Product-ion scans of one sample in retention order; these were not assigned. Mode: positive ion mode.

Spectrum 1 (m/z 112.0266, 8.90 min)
84.0106[154]
88.0039[195]
89.0035[177]
90.0064[183]
93.0206[390]
97.0059[171]
99.0207[319]
100.0123[118]
103.0176[112]
106.0141[236]
107.0253[284]
109.0186[236]
110.0123[142]
112.0287[999]

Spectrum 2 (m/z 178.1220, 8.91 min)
84.9547[60]
119.0444[180]
127.0434[107]
128.0680[98]
128.9599[101]
135.9265[72]
149.0137[230]
150.0102[60]
159.0103[76]
167.0233[98]
178.1249[999]

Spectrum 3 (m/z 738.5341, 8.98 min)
83.0833[48]
126.0179[253]
132.0671[48]
138.0571[53]
161.1315[82]
184.0725[999]
199.1159[50]
215.1421[50]
229.1594[68]
295.2422[68]
337.2525[192]
338.2527[56]
361.2755[80]
418.0569[58]
462.2738[154]
463.2686[154]
464.2813[87]
480.2819[407]
481.2751[212]
498.2861[84]
504.2036[53]
513.4983[50]
536.2267[70]
536.3870[53]
591.4758[67]
633.3965[51]
734.5724[121]
735.5847[207]

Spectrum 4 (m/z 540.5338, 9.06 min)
121.0271[80]
127.0185[69]
163.1403[64]
209.1106[67]
282.2812[125]
283.2824[123]
284.2971[110]
300.2899[280]
307.1736[83]
310.3166[99]
373.8897[88]
377.9330[102]
382.3351[77]
385.7700[69]
399.8751[61]
399.9805[64]
402.7645[99]
412.2774[64]
416.2144[61]
419.7770[67]
447.0986[67]
461.8394[91]
469.2551[96]
488.2751[69]
497.2023[91]
505.2115[67]
514.7422[88]
540.5363[999]

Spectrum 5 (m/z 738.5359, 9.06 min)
126.0220[175]
159.1166[112]
184.0465[77]
184.0745[999]
185.0887[77]
186.0863[84]
190.1301[62]
213.1613[85]
241.1634[59]
337.2480[66]
338.2497[68]
355.1813[62]
356.2697[68]
451.8105[77]
462.2345[61]
462.2737[135]
464.2709[69]
478.3209[59]
480.2735[515]
481.2935[109]
498.2822[276]
597.5209[78]
611.6765[68]
673.3844[59]
735.3187[68]
735.4590[85]
735.5622[228]
736.5649[68]

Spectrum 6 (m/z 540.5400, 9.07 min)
102.0567[76]
181.0290[99]
201.0459[96]
210.1198[122]
212.2471[99]
224.0217[89]
256.9798[86]
282.2804[553]
284.3036[182]
286.8835[96]
300.2912[370]
305.0999[79]
313.2927[83]
321.2099[132]
337.2073[106]
356.2343[89]
356.3329[99]
364.0273[89]
387.2755[79]
399.7533[119]
425.3119[79]
481.8761[99]
509.7622[89]
510.0115[89]
512.0023[96]
516.3582[96]
516.7519[83]
540.5392[999]

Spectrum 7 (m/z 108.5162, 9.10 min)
87.0015[999]
90.0284[517]
96.0087[534]

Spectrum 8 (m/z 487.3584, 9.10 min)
138.1093[34]
145.1021[30]
169.0215[30]
186.0745[33]
203.1822[29]
226.8800[40]
271.1571[39]
313.2780[35]
328.1467[30]
341.0859[38]
353.2314[28]
362.7954[30]
384.7789[26]
393.2361[26]
394.7542[64]
395.7576[33]
404.1958[31]
416.8727[43]
428.2666[39]
438.7613[33]
440.7835[49]
444.3587[34]
445.2661[35]
457.2229[26]
484.9178[26]
485.2220[45]
485.3561[63]
487.3584[999]

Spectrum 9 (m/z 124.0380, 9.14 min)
78.0322[60]
84.9557[32]
99.9452[37]
113.9695[47]
124.0377[999]

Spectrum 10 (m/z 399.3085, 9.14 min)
139.1208[52]
175.0357[41]
184.0703[37]
213.9897[33]
217.0987[44]
221.0996[35]
236.1073[56]
244.0029[33]
255.9869[39]
293.2714[35]
308.7617[50]
310.1613[39]
311.1490[44]
317.1760[48]
328.9970[39]
337.2095[122]
346.9496[48]
348.1908[61]
356.7668[43]
376.1760[31]
377.1435[39]
379.2258[31]
379.2942[46]
379.9504[54]
380.7368[54]
397.3172[59]
397.7485[59]
399.3089[999]

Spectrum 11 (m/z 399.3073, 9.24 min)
118.9234[95]
124.9981[84]
149.0260[118]
184.0724[118]
189.0667[71]
197.9366[81]
199.0759[78]
200.0731[108]
214.9421[118]
217.1083[78]
234.8804[74]
271.1284[132]
304.9494[71]
335.1989[78]
339.1906[71]
339.2240[189]
350.2196[71]
350.7636[74]
355.2753[81]
364.2645[74]
379.7479[111]
380.2580[88]
380.3159[125]
384.3368[111]
390.2081[91]
397.2639[78]
397.7567[81]
399.3099[999]

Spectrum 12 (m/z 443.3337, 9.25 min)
112.9856[89]
135.0011[50]
154.9388[50]
162.1348[52]
180.9633[66]
197.0806[71]
262.2243[61]
313.2003[59]
314.1320[61]
339.4189[71]
343.2036[157]
349.0219[80]
355.2037[68]
366.9645[57]
371.7621[66]
382.2306[50]
387.9765[52]
389.1987[55]
394.7572[52]
395.2496[64]
396.2536[52]
403.1749[52]
409.1679[50]
418.8850[52]
420.8890[71]
431.2981[50]
441.2601[130]
443.3377[999]

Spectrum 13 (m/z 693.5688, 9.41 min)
87.0757[34]
184.0742[250]
203.0165[42]
215.1400[60]
216.0965[55]
247.0570[110]
253.1135[37]
254.7237[55]
263.2046[49]
282.9937[36]
353.2627[37]
359.3146[55]
367.3090[37]
409.2143[37]
452.7388[55]
475.1982[42]
478.3477[36]
549.8964[36]
565.2324[36]
601.5770[52]
613.2995[45]
669.4264[37]
689.1231[49]
690.1218[36]
690.7712[52]
691.4605[49]
691.5495[37]
693.5676[999]

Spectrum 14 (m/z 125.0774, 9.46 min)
80.0469[298]
84.0416[311]
85.0749[259]
97.0732[337]
101.0040[272]
115.9615[454]
116.9707[259]
125.0813[999]

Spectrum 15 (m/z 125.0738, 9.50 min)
80.0493[293]
84.9576[999]
101.9392[217]
107.0583[369]
115.9651[174]

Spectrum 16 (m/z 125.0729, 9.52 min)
84.9556[904]
112.9435[999]
115.9601[904]

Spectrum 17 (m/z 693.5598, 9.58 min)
184.0701[115]
204.0880[48]
240.0917[45]
241.2495[29]
282.2756[30]
285.2392[32]
353.2672[41]
361.8040[43]
368.3397[33]
371.2645[69]
439.2313[30]
444.0933[33]
451.2738[33]
470.2686[32]
479.2225[30]
525.3868[35]
583.2538[37]
585.3663[33]
595.3683[31]
595.5794[30]
595.9847[32]
628.4987[31]
690.4847[35]
690.5988[39]
691.3545[33]
691.4296[33]
691.4624[60]
693.5650[999]

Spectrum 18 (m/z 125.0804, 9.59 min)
96.0393[999]
115.9608[782]
116.9723[782]
117.9567[782]

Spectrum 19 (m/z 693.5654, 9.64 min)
179.1501[29]
184.0737[232]
185.0824[59]
192.8897[27]
230.1402[26]
275.1413[29]
299.7803[35]
313.2776[44]
327.1759[37]
333.2968[32]
367.3816[54]
373.2883[42]
422.3058[42]
443.2247[39]
459.2267[36]
519.0540[31]
563.3782[45]
580.0475[32]
635.4587[27]
652.3733[29]
659.3436[34]
665.5368[34]
690.4843[37]
690.5432[45]
690.9581[39]
691.3547[31]
691.5370[29]
693.5641[999]

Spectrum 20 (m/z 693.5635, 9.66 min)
113.1294[24]
129.1044[31]
138.0514[33]
176.0580[24]
184.0743[243]
201.1244[27]
216.9752[23]
227.0723[35]
254.2524[24]
333.1167[30]
352.3242[23]
353.2668[31]
395.9441[34]
411.7632[38]
474.1920[23]
493.0284[23]
535.2235[30]
549.4185[30]
554.8295[28]
563.8320[24]
576.4495[28]
586.9933[32]
627.4318[24]
628.1221[24]
646.8043[24]
690.5503[32]
691.6087[36]
693.5652[999]

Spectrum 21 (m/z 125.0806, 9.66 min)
80.0456[773]
96.0393[709]
102.9656[548]
112.9622[999]

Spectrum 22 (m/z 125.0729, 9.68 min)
84.0432[483]
84.9566[999]
116.9745[532]

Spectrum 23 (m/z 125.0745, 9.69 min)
84.0544[234]
84.9615[999]
115.9633[493]
116.9682[467]

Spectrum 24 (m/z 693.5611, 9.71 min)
184.0792[81]
185.0764[24]
215.1618[32]
244.1442[22]
255.1377[21]
269.1823[22]
288.0727[23]
299.2593[21]
313.2733[31]
331.2463[23]
343.1959[52]
367.3258[39]
420.0530[21]
449.7663[25]
527.5275[33]
549.9100[35]
586.2104[23]
611.4467[22]
611.5078[23]
628.5732[27]
649.4238[30]
665.8319[24]
690.4917[21]
690.5405[40]
691.3933[26]
691.4898[21]
691.5494[23]
693.5648[999]

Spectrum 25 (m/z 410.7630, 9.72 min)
124.9951[97]
141.1615[93]
163.0182[241]
180.9537[183]
195.1249[113]
196.1266[128]
196.9332[93]
226.9561[82]
266.1487[97]
286.8101[109]
289.1153[117]
335.9905[109]
339.2290[132]
343.1941[999]
344.1991[155]
347.1851[117]
351.0188[105]
361.2072[404]
362.2592[89]
369.3701[86]
371.2662[264]
371.7644[86]
371.9305[89]
372.2741[109]
380.2762[101]
388.6798[82]
389.7669[101]
408.3583[136]

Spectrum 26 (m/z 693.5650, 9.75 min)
122.0974[29]
173.9200[28]
184.0723[174]
191.1364[29]
247.2275[25]
268.0630[24]
275.0309[26]
279.0329[27]
285.2466[26]
291.1351[29]
313.2876[27]
319.1944[26]
322.0235[27]
362.0760[30]
365.0959[27]
367.3282[29]
388.8888[52]
505.7180[42]
509.8417[25]
526.2844[25]
526.5254[35]
618.0115[33]
619.3879[25]
627.8330[31]
634.4500[43]
647.9208[26]
691.5521[38]
693.5665[999]

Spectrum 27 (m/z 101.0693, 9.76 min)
88.0198[82]
97.0273[95]
98.0074[224]
101.0688[999]

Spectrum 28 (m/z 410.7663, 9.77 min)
86.0943[120]
110.0667[106]
124.9897[120]
163.0174[115]
181.0228[230]
232.0790[115]
241.9470[125]
253.1324[91]
327.0790[101]
332.2306[115]
336.0216[110]
337.2102[101]
338.2061[115]
341.2223[154]
343.1960[999]
344.2024[207]
345.2320[130]
345.3137[120]
359.1943[173]
361.1306[101]
362.3279[197]
363.3188[91]
371.2881[130]
371.7561[106]
372.2647[115]
380.2653[139]
380.7760[211]
410.7610[476]

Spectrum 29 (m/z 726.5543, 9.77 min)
86.0945[88]
146.9786[79]
184.0741[999]
201.1742[77]
264.2676[92]
330.2912[81]
361.2713[207]
362.2817[246]
364.2713[140]
365.2690[142]
506.3599[79]
542.4905[104]
543.4954[122]
545.5179[126]
560.3929[97]
575.5047[88]
581.8638[88]
585.5237[156]
586.5224[232]
621.3821[92]
666.4799[381]
667.4902[223]
669.5071[113]
672.8384[81]
685.4374[196]
686.4399[273]
724.5240[433]
726.5616[500]

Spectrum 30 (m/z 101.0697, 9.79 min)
88.0221[168]
97.0275[111]
98.0041[84]
101.0692[999]

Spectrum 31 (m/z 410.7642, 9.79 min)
80.9469[95]
86.0942[73]
125.0944[110]
126.0064[121]
151.0066[73]
180.1110[99]
184.0754[157]
185.0442[102]
195.1199[260]
202.0597[117]
204.0665[80]
255.1153[157]
257.1129[132]
259.2370[113]
267.1302[91]
305.1332[88]
339.2231[139]
343.1938[999]
344.2050[95]
361.2090[139]
369.1976[95]
371.2642[132]
371.4262[102]
380.7936[110]
388.8245[146]
391.3082[88]
399.2402[77]
410.7668[311]

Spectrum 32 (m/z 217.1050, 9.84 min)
86.0423[133]
120.0802[84]
152.9578[153]
153.9403[143]
158.0666[167]
175.1180[192]
194.9888[103]
200.2014[98]
202.1416[153]
217.1055[999]

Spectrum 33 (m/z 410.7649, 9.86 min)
86.0918[172]
131.0003[119]
139.0129[172]
163.0127[523]
177.0427[143]
217.0534[184]
224.0765[137]
229.0700[107]
245.0307[184]
258.0455[83]
313.1914[274]
319.2027[131]
335.1976[143]
338.0098[95]
343.1045[226]
343.1983[999]
344.1952[190]
346.2213[149]
361.2088[262]
362.2609[149]
369.3539[101]
371.2565[166]
371.7705[268]
380.3773[137]
391.3442[101]
400.7456[113]
408.2154[101]
410.7617[868]

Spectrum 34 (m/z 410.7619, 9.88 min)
123.0411[117]
124.9966[320]
136.9313[104]
142.9859[91]
198.9714[156]
209.0515[112]
293.1035[130]
301.0563[87]
313.2119[125]
313.2783[95]
321.0212[121]
325.1824[104]
332.0883[121]
339.2055[112]
343.1966[999]
344.1955[151]
345.1989[95]
355.2114[91]
361.2117[493]
362.1940[95]
362.2621[95]
367.2196[134]
368.2595[112]
371.2745[121]
380.2708[87]
380.7733[87]
381.2732[87]
393.7684[99]

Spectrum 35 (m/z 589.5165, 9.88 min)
83.0856[135]
111.0791[86]
117.0677[104]
121.1001[104]
159.1150[83]
184.0685[173]
185.8904[128]
227.1805[118]
235.2436[93]
252.2745[107]
258.0880[86]
274.8612[114]
284.2946[93]
334.2392[121]
352.2549[290]
363.2612[93]
382.9110[86]
410.7651[204]
413.3305[104]
436.7547[90]
464.7872[118]
479.3283[107]
497.6930[111]
571.5108[111]
577.6331[86]
587.4669[90]
587.5134[100]
589.5198[999]

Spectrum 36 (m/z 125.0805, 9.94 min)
84.0426[100]
84.9441[155]
85.0399[150]
101.9465[144]
114.0292[139]
125.0818[999]

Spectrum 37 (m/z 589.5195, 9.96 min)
138.0552[92]
151.1063[92]
175.1492[95]
181.1582[83]
183.1406[111]
207.1831[83]
238.0945[89]
252.2724[78]
265.2144[72]
307.2612[103]
321.2706[83]
331.2601[83]
334.2467[122]
335.2452[83]
352.2524[189]
361.1948[81]
369.2769[92]
393.3015[100]
407.8822[89]
478.3450[209]
497.3527[72]
504.2146[75]
543.3926[72]
554.5005[125]
586.4956[72]
587.5215[142]
587.7953[106]
589.5162[999]

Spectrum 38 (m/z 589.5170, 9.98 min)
124.0069[160]
125.0977[179]
137.0943[114]
149.0959[110]
174.9963[122]
178.0927[99]
199.1233[144]
228.1497[114]
252.2760[140]
256.9731[125]
331.2940[103]
334.2057[106]
334.2414[175]
335.2950[167]
352.2342[144]
368.9165[103]
422.7637[118]
423.2997[118]
439.0049[114]
441.7788[122]
450.9243[106]
456.6721[137]
459.3875[118]
504.3317[129]
566.0686[137]
571.4711[216]
571.5112[106]
589.5241[999]

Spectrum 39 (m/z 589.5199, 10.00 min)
106.0639[101]
125.0967[98]
165.1279[85]
182.1641[89]
189.1619[89]
195.1440[85]
222.1549[82]
259.0666[85]
293.2462[89]
302.9432[95]
317.1774[114]
333.9913[101]
334.2447[259]
343.1915[139]
352.2527[313]
391.3617[82]
392.2428[114]
455.3953[82]
458.7780[136]
474.3978[89]
478.3378[92]
487.7072[98]
498.7011[92]
571.5153[111]
572.4923[126]
587.3475[85]
587.4979[95]
589.5162[999]

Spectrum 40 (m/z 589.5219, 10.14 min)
123.1146[95]
139.1117[176]
149.1311[78]
167.1029[83]
177.1272[95]
191.1440[78]
200.1716[109]
233.1912[109]
313.2643[83]
332.2681[83]
334.2466[153]
335.0269[83]
348.2529[104]
352.2510[426]
363.3328[78]
367.1938[109]
369.3585[132]
375.7067[92]
412.2635[132]
431.3950[81]
445.2737[83]
478.3248[115]
571.5200[193]
572.5200[92]
574.5082[81]
583.2253[92]
587.5045[187]
589.5218[999]

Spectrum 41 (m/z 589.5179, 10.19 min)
81.0643[49]
121.0971[71]
125.0908[47]
147.1146[89]
163.1103[54]
182.9669[60]
263.2406[58]
277.2307[56]
282.1084[62]
334.2369[127]
391.3583[69]
393.3006[54]
410.7530[113]
419.3939[53]
427.3745[58]
447.4201[73]
449.1768[49]
461.4370[73]
478.4023[62]
490.1964[64]
525.4692[80]
543.4463[87]
571.4860[54]
573.5349[107]
586.4484[71]
587.1276[58]
587.5031[149]
589.5171[999]

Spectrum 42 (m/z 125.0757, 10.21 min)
84.9613[999]
119.9579[666]

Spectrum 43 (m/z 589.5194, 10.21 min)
86.0915[66]
95.0816[76]
109.1062[79]
111.1068[97]
121.1012[76]
166.9956[74]
209.1573[97]
251.2022[66]
263.1647[69]
267.8943[74]
304.2671[69]
321.2869[66]
334.2400[244]
336.2909[66]
352.2484[170]
403.0687[66]
431.3902[66]
447.7799[79]
457.7959[66]
478.3296[214]
491.3837[71]
515.4647[74]
545.0150[86]
560.1130[86]
571.5065[290]
586.0009[89]
587.4957[219]
589.5184[999]

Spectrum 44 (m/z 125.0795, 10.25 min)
115.9634[999]
116.9718[999]
122.0190[741]

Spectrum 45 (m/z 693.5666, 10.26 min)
115.0746[24]
124.9949[19]
143.1110[17]
155.0787[17]
172.9520[17]
184.0762[99]
185.0735[19]
187.1458[22]
208.8014[20]
253.1935[23]
261.9267[21]
263.2326[21]
285.2502[21]
307.0995[21]
307.2633[25]
353.2624[85]
399.7687[20]
427.7953[25]
447.1381[17]
616.5505[29]
619.0311[23]
632.9745[22]
671.9044[18]
675.4929[25]
690.4057[21]
690.5395[25]
691.4739[22]
693.5662[999]

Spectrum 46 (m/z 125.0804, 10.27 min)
124.0377[983]
124.0854[999]
125.0417[281]
125.0713[98]
125.0996[57]

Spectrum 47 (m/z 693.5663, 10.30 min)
86.0965[17]
123.0510[18]
184.0728[83]
219.1406[17]
229.1628[19]
251.1349[21]
300.2598[20]
305.1863[20]
347.3779[24]
367.3205[32]
376.1694[19]
411.2072[18]
429.7410[17]
467.3894[19]
518.5098[22]
564.2080[17]
571.4824[18]
577.3764[24]
601.5332[19]
612.3920[21]
671.3926[27]
677.8551[29]
689.5753[19]
691.4223[39]
691.4614[21]
691.5007[19]
691.5778[31]
693.5636[999]

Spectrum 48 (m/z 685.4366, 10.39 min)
86.0939[79]
158.9802[34]
161.1304[36]
177.8508[36]
184.0708[33]
212.1530[50]
239.2365[34]
256.9577[38]
264.2654[48]
313.2750[70]
331.2787[53]
332.3022[57]
334.9933[44]
341.3057[52]
364.2533[66]
408.2135[46]
429.3654[48]
438.2878[38]
443.2796[36]
451.6543[40]
468.3077[53]
515.3191[40]
527.4832[44]
552.3383[37]
574.8789[41]
682.0422[37]
683.5566[41]
685.4312[999]

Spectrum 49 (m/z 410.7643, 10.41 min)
86.0957[227]
104.1038[116]
125.0020[242]
148.0014[101]
153.0244[106]
159.1181[106]
184.8904[96]
188.9473[141]
195.1210[106]
223.1059[136]
285.1670[111]
338.1664[156]
343.1971[999]
343.2362[177]
344.1629[126]
344.1932[131]
345.1923[96]
361.2129[414]
364.2068[156]
370.2518[141]
373.0009[136]
380.2627[161]
384.2162[96]
387.7783[126]
403.1484[96]
405.7848[111]
408.1719[101]
410.7625[444]

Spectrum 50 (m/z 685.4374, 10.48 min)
83.0497[57]
98.1048[45]
162.0359[51]
184.0707[99]
188.1434[49]
236.0599[45]
240.1122[49]
248.1787[70]
313.2734[146]
314.2776[49]
331.3044[43]
343.1555[51]
358.2030[52]
358.2776[51]
409.7738[55]
419.7464[45]
421.1722[52]
552.3512[49]
642.4384[54]
645.6641[43]
665.4611[66]
667.5806[54]
679.4642[46]
682.3849[46]
682.5396[94]
682.6763[49]
683.5143[69]
685.4338[999]

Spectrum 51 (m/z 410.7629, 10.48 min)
85.0965[111]
118.0909[171]
124.9992[196]
146.9621[111]
174.9900[85]
189.0443[196]
198.9701[98]
201.0370[107]
206.0142[98]
211.1013[90]
217.9535[98]
233.0310[128]
234.0528[120]
253.1412[98]
261.3297[158]
267.1222[124]
283.1389[98]
295.2024[137]
320.8495[124]
343.1936[999]
344.2000[239]
347.2971[90]
361.2090[670]
362.2072[90]
372.2683[90]
381.7870[107]
408.7816[94]
410.7644[461]

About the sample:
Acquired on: maXis
Run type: blank
Method: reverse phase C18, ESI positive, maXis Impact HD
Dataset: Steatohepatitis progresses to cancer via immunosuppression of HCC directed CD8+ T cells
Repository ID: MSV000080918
